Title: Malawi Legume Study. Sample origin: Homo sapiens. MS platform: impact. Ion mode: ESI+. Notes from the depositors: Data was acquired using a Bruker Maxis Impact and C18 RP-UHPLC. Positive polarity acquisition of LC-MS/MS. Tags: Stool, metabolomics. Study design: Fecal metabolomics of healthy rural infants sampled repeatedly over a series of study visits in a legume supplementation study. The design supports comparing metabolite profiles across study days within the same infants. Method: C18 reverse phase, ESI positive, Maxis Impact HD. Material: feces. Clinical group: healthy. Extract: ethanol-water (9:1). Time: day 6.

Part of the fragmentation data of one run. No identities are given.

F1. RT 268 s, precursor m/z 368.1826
strong (>30%): 159.115 353.236 368.179
medium (5-30%): 81.067 107.082 133.097 147.114 163.147 171.113 183.116 185.125 187.141 211.142 227.140 237.161 245.164 252.183 259.164 265.189 308.168 335.232 340.026

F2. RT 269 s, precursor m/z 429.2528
strong (>30%): 429.253
weak (<5%): 85.066 93.076 95.083 159.111 170.104 195.062 201.172 256.187 281.127 289.213 313.213 337.226 367.292 369.704 371.247 373.258 404.053 405.215 409.197 409.252 418.757

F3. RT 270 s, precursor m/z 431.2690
strong (>30%): 431.269
medium (5-30%): 429.252
weak (<5%): 105.065 107.083 159.121 171.101 202.904 211.145 239.167 253.194 313.210 337.244 355.257 356.263 373.254 374.263 411.173 411.215 412.223 413.302 429.300 429.442

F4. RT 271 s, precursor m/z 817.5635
strong (>30%): 355.256 373.266
medium (5-30%): 356.259 374.269 799.553 817.564
weak (<5%): 213.160 245.149 337.246 357.263 391.275 800.557

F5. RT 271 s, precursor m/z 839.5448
strong (>30%): 431.268
medium (5-30%): 355.256 432.271 449.278 632.399 839.545
weak (<5%): 356.259 373.266 433.275 465.244 632.898

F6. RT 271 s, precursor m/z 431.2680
strong (>30%): 431.267
medium (5-30%): 355.255 356.259 429.222
weak (<5%): 145.098 147.114 159.114 177.127 199.142 200.151 255.206 357.264 377.240 393.200 394.204 401.750 410.752 411.211 412.218 413.293 414.303 428.758

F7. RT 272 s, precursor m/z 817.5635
strong (>30%): 355.256 373.266 817.564
medium (5-30%): 356.259 374.269 391.276 799.553 800.557
weak (<5%): 213.160 245.149 337.245 357.261

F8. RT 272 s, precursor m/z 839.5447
strong (>30%): 431.268
medium (5-30%): 355.256 356.259 432.271 449.278 839.544
weak (<5%): 373.266 433.273 465.243 632.399 632.898

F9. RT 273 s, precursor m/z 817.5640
strong (>30%): 355.256 373.267
medium (5-30%): 356.260 374.271 799.551 817.566
weak (<5%): 213.160 245.149 337.245 391.277 800.556

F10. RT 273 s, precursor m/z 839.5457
strong (>30%): 431.269
medium (5-30%): 355.255 356.261 432.273 449.276 839.546
weak (<5%): 373.266 433.276 465.242 632.893

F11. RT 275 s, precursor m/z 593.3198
strong (>30%): 180.099 303.165 343.159 344.165 591.309
medium (5-30%): 89.057 140.065 164.067 177.110 181.102 301.151 304.168 468.243 573.278 591.232 593.328
weak (<5%): 124.075 133.087 199.124 211.120 467.236 469.240

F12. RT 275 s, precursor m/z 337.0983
strong (>30%): 337.098
medium (5-30%): 204.035 303.156 304.167 316.137
weak (<5%): 124.069 166.083 168.037 180.052 249.152 256.161 263.023 271.026 281.162 286.196 289.116 306.179 317.120 319.098 319.230 324.137 331.133

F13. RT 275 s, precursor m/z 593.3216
strong (>30%): 180.099 303.165 343.159
medium (5-30%): 124.074 164.066 181.103 304.170 344.164 345.165 468.241 469.242 573.269 591.307 593.321
weak (<5%): 301.146 305.173

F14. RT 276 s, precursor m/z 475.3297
strong (>30%): 475.332
medium (5-30%): 95.086 109.099 115.050 121.096 133.086 144.104 160.012 161.080 348.929 357.251 357.284 379.049 395.227 400.920 411.181 431.275 432.260 432.518 445.696 449.243 473.319

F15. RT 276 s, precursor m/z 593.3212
strong (>30%): 180.098 303.165 343.159 591.303
medium (5-30%): 133.083 164.068 181.103 304.169 344.163 468.239 573.269 593.319
weak (<5%): 89.059 124.074 301.148 469.248

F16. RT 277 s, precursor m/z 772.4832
strong (>30%): 129.100 159.089 315.181 772.489
medium (5-30%): 89.059 177.105 215.143 229.145 237.142 263.823 274.111 298.151 357.273 358.302 479.127 510.286 528.276 641.364 656.733 688.488 705.272 764.928

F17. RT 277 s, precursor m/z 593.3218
strong (>30%): 180.099 303.165 343.159 591.305
medium (5-30%): 124.074 164.066 181.104 301.151 304.167 344.164 468.241 469.242 593.319
weak (<5%): 177.108 345.164 467.228 573.262

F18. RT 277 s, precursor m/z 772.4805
strong (>30%): 129.099 298.150 641.391 772.484
medium (5-30%): 89.058 110.073 158.939 159.090 170.057 197.165 204.105 248.171 250.818 298.116 315.159 359.276 373.273 415.278 543.182 622.622 664.686 683.889

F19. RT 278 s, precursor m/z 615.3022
strong (>30%): 202.080 313.146 615.303
medium (5-30%): 180.099 203.084 303.163 314.151 325.145 326.149 413.225 490.221 511.188
weak (<5%): 133.084 146.055 147.063 181.105 190.079 281.157 365.129 395.219 491.222 493.185

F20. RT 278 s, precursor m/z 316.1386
strong (>30%): 180.098 240.050
medium (5-30%): 124.072 149.057 166.083 181.106 196.060 204.026 222.037 258.060 303.164 304.169 316.138
weak (<5%): 125.079 138.088 150.060 178.052 182.105 262.048

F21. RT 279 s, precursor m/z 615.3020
strong (>30%): 202.080 313.146 325.146 615.302
medium (5-30%): 146.055 180.099 203.084 303.165 314.148 326.150 347.123 365.133 490.222
weak (<5%): 181.102 190.081 281.157 304.169 343.160 367.155 468.241 508.200 593.319

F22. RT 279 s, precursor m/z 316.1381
strong (>30%): 180.099
medium (5-30%): 124.073 134.095 181.101 222.038 240.051 258.058 303.164 304.167
weak (<5%): 120.079 178.050 196.061 204.030 316.136

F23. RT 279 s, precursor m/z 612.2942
strong (>30%): 180.098 202.080 303.164 313.146 325.146
medium (5-30%): 146.055 190.080 304.167 314.149 326.153 347.120 365.132 468.237 490.219 593.325
weak (<5%): 281.156 343.160 344.163 366.141 367.155 401.125 508.198

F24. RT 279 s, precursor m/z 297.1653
strong (>30%): 126.088 131.071 154.074 166.083 180.098
medium (5-30%): 110.060 124.071 125.081 127.090 132.077 134.094 136.074 138.089 140.076 164.066 167.087 179.092 181.103 211.119 235.124 271.139 291.164

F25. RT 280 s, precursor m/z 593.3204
strong (>30%): 180.099 303.164
medium (5-30%): 124.073 181.102 304.167 343.159 344.165 468.240 593.320
weak (<5%): 164.068 469.244

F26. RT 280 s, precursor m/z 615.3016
strong (>30%): 202.080 313.146 325.147 615.302
medium (5-30%): 146.055 180.099 203.084 303.165 314.150 326.150 365.132 490.223
weak (<5%): 188.066 190.080 281.158 304.166 329.110 343.157 347.120 367.155 508.201 593.325

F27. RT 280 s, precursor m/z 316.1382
strong (>30%): 180.099 303.164
medium (5-30%): 120.077 121.086 124.073 134.093 149.057 181.105 182.104 196.061 222.041 224.057 240.051 258.064
weak (<5%): 138.090 178.049 204.030 214.071 223.042 241.054 304.164 316.141

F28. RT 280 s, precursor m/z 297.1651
strong (>30%): 126.088 131.070 154.074 166.083 180.099 235.125
medium (5-30%): 110.057 120.080 124.073 125.081 127.090 136.073 140.075 163.079 164.069 167.085 172.083 179.090 181.101 211.119 271.139 291.168

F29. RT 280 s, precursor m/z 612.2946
strong (>30%): 202.081 313.147 325.147
medium (5-30%): 180.098 303.164 304.166 314.149 347.121 365.134 367.153 490.222
weak (<5%): 146.054 190.080 281.157 326.146 343.162 344.164 468.237 593.324

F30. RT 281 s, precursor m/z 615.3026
strong (>30%): 313.146 615.303
medium (5-30%): 180.098 202.080 303.165 314.150 325.145 326.151 490.222
weak (<5%): 146.055 188.063 189.070 190.079 203.086 281.159 304.169 347.120 365.133 366.146 367.155 511.197 593.319

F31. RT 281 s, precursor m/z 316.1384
strong (>30%): 180.099 303.165
medium (5-30%): 124.072 149.057 166.084 222.040 240.050 258.060 304.170 316.138
weak (<5%): 105.031 120.077 138.088 181.098 196.060 200.056 214.073 241.053 242.065

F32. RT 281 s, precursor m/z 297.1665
strong (>30%): 126.089 131.072 154.072 166.084 180.099 235.126
medium (5-30%): 110.059 124.071 125.081 132.079 136.073 163.076 164.068 167.087 172.083 179.091 181.104 211.117 225.133 271.136 291.163
weak (<5%): 140.076

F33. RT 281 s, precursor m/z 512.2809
strong (>30%): 180.099 303.164 316.136 347.119 365.135
medium (5-30%): 120.082 181.101 204.032 222.041 240.050 258.060 304.173 317.149 325.142 348.128 357.268 366.138 413.230 467.267
weak (<5%): 181.042 241.057 329.124

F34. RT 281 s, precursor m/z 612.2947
strong (>30%): 180.099 202.080 303.164 313.146 325.146
medium (5-30%): 146.055 190.079 203.082 314.150 326.149 329.114 347.123 365.129 367.151 490.223 511.198 593.317
weak (<5%): 181.101 188.063 281.156 304.166 366.141

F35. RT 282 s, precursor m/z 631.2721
strong (>30%): 365.132 631.267
medium (5-30%): 89.058 133.086 146.093 210.114 222.039 254.063 347.124 348.125 357.271 366.141 377.120 401.138 452.172 508.207 509.204
weak (<5%): 180.095 316.135 341.113 359.122 509.159

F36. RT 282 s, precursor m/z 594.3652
strong (>30%): 180.099 303.165
medium (5-30%): 124.074 181.102 304.168 343.160 344.164 468.240
weak (<5%): 164.068 469.243

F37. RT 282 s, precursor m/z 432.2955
strong (>30%): 136.059 432.290
medium (5-30%): 81.069 123.115 136.018 137.047 139.110 166.134 201.115 208.112 216.082 251.161 273.910 357.286 398.295 399.328 400.974 411.046 411.215 414.229 416.282 429.308

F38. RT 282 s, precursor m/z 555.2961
strong (>30%): 553.282 555.301
medium (5-30%): 80.052 85.026 87.047 94.072 97.099 107.084 139.996 144.101 147.098 148.090 164.912 244.141 331.187 333.180 335.209 343.134 413.223 493.189 494.182 535.233

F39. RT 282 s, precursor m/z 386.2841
strong (>30%): 386.282
medium (5-30%): 81.073 95.083 99.057 99.985 109.097 131.084 163.146 165.155 177.123 180.096 183.179 215.145 220.921 241.175 309.189 353.231 355.036 365.102 369.234 371.251 384.323

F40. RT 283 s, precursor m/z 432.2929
strong (>30%): 136.062 432.290
medium (5-30%): 97.098 136.032 136.043 137.061 139.105 145.099 180.096 183.116 201.121 307.109 341.285 360.148 368.095 382.319 388.989 391.285 395.977 399.319 415.293 430.251

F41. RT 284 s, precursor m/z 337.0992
strong (>30%): 180.098 337.099
medium (5-30%): 124.075 138.094 166.086 178.053 222.051 224.058 240.052 256.058 258.064 303.164 304.158 316.138
weak (<5%): 93.987 97.027 149.134 196.061 303.110 306.016 318.133 335.210

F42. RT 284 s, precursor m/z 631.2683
strong (>30%): 347.126 631.259
medium (5-30%): 81.076 89.057 133.078 180.102 188.099 192.935 211.925 222.041 229.880 232.974 325.680 344.112 359.124 365.138 400.121 506.181 508.201 524.198 597.812 611.073

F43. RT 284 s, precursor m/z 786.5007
strong (>30%): 786.500
medium (5-30%): 129.100 132.083 159.090 166.086 180.097 256.067 260.191 265.158 298.149 315.177 315.386 316.175 357.281 411.224 617.179 649.429 655.415 656.647 729.911 743.537 776.681

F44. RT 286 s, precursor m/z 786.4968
strong (>30%): 159.090 786.497
medium (5-30%): 129.102 132.085 160.090 170.056 270.179 289.860 298.151 299.153 315.175 316.186 357.270 373.263 414.236 416.692 439.027 493.246 498.606 526.364 542.335 655.405

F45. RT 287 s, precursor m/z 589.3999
strong (>30%): 180.099 303.166 343.158 421.339 439.349
medium (5-30%): 201.162 344.167 409.340 422.345 423.352 440.353 441.357 457.361 468.246 571.382
weak (<5%): 135.112 159.113 199.146 219.173 273.212 424.358 553.376

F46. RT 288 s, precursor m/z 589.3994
strong (>30%): 421.340 439.350 440.354
medium (5-30%): 159.114 180.099 201.163 245.186 303.167 343.159 344.164 422.343 423.354 441.354 457.361 571.391
weak (<5%): 121.098 135.115 149.131 173.130 185.130 219.173 589.396

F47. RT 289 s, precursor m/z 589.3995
strong (>30%): 180.100 343.160 421.339 439.350
medium (5-30%): 189.162 201.161 219.172 245.186 303.165 344.164 422.343 423.351 440.352 457.358 468.242 571.392
weak (<5%): 187.144 207.170 221.188 273.222 441.358 535.366

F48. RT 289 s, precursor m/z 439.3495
strong (>30%): 421.346 439.349
medium (5-30%): 95.083 122.105 123.113 135.114 145.099 149.135 161.128 163.145 189.159 191.172 199.145 201.155 203.166 211.851 215.136 245.187 329.239 409.339 422.340 437.250

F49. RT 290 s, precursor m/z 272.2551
strong (>30%): 254.244
medium (5-30%): 224.231 240.153 255.249 272.254
weak (<5%): 121.099 231.153 236.242

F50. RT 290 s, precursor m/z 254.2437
strong (>30%): 254.242
medium (5-30%): 112.089 127.057 137.130 142.077 144.956 145.047 162.106 181.051 196.114 197.100 199.146 211.003 219.140 224.227 233.122 241.038 242.102 244.131
weak (<5%): 147.079 235.035 235.137

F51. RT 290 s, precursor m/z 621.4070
strong (>30%): 539.996 621.408
medium (5-30%): 204.974 229.919 243.940 245.933 246.918 247.931 269.935 287.947 289.938 290.925 311.946 331.950 351.954 393.962 413.966 415.963 455.986 475.986 477.980 558.000

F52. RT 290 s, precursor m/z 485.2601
strong (>30%): 162.110
medium (5-30%): 163.112 228.153 301.152 313.272 342.165 352.989 404.205 413.300 426.188 485.267
weak (<5%): 97.007 109.060 112.038 293.211 424.163 425.157 426.067 427.192 471.300 482.227 483.227

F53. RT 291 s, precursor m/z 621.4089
strong (>30%): 621.407
medium (5-30%): 245.935 267.938 287.945 289.938 329.953 331.946 393.962 413.975 477.979 539.996 558.006
weak (<5%): 204.968 212.915 246.919 247.928 290.925 311.945 351.952 415.965 455.982 475.984

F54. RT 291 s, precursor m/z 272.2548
strong (>30%): 254.244
medium (5-30%): 85.098 224.241 225.233 240.159 244.140 254.199 255.249 272.255
weak (<5%): 81.070 83.020 83.043 85.027 95.083 121.098 140.913 156.009 182.976 183.184 219.206 240.125 253.127

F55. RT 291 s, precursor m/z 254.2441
strong (>30%): 254.247
medium (5-30%): 84.955 88.037 90.019 93.068 95.086 130.064 133.064 162.109 165.038 171.031 196.139 197.108 214.031 214.849 224.229 225.233 229.925 232.117 237.131 242.897 246.129

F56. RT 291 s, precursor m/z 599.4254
strong (>30%): 117.088 175.129 599.420
medium (5-30%): 89.057 102.069 133.086 176.023 212.141 221.135 233.172 276.159 291.207 337.027 357.274 367.241 414.200 426.290 523.217 551.197 596.289 597.269 597.835

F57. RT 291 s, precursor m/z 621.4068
strong (>30%): 621.408
medium (5-30%): 245.936 247.929 269.934 287.941 289.941 329.952 331.948 393.967 413.979 475.985 477.980 513.209 539.995 558.007
weak (<5%): 89.057 133.087 212.913 229.917 285.950 290.922 351.953

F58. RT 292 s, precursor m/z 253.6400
strong (>30%): 224.122 233.128
medium (5-30%): 112.990 131.050 159.112 181.080 186.779 195.128 206.115 210.117 215.037 215.112 216.988 221.175 224.237 228.956 232.105 235.953 244.796 247.133 252.126
weak (<5%): 244.132

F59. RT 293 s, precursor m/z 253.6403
strong (>30%): 224.122 233.129
medium (5-30%): 85.025 101.080 121.100 157.100 181.092 182.197 184.981 187.105 192.121 201.126 203.055 203.909 205.116 211.124 215.116 224.237 229.142 231.051 234.119 252.123

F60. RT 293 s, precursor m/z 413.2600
strong (>30%): 413.262
medium (5-30%): 81.071 114.050 162.114 209.079 295.984 374.231 392.745 394.215
weak (<5%): 93.067 121.063 157.100 171.106 272.170 272.234 337.245 350.173 355.260 384.255 390.173 402.748 411.069

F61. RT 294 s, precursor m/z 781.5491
strong (>30%): 337.250 355.257 373.270 391.277
medium (5-30%): 129.099 133.099 173.139 181.127 199.145 201.163 211.142 229.156 274.119 356.260 357.271 374.273 375.270 392.280 413.262 562.326 617.634 655.444

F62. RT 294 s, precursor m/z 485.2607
strong (>30%): 162.110
medium (5-30%): 163.114 324.160 342.168 343.168 426.189 485.265
weak (<5%): 103.028 164.111 185.078 237.151 241.122 291.155 403.339 431.234 455.295 464.222 482.248 483.246

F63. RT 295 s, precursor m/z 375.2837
strong (>30%): 357.269
medium (5-30%): 121.063 123.116 133.032 135.121 147.116 156.075 161.128 169.100 195.145 229.157 256.228 285.125 288.106 293.214 295.041 332.236 355.268 356.264 358.273 366.929 373.156
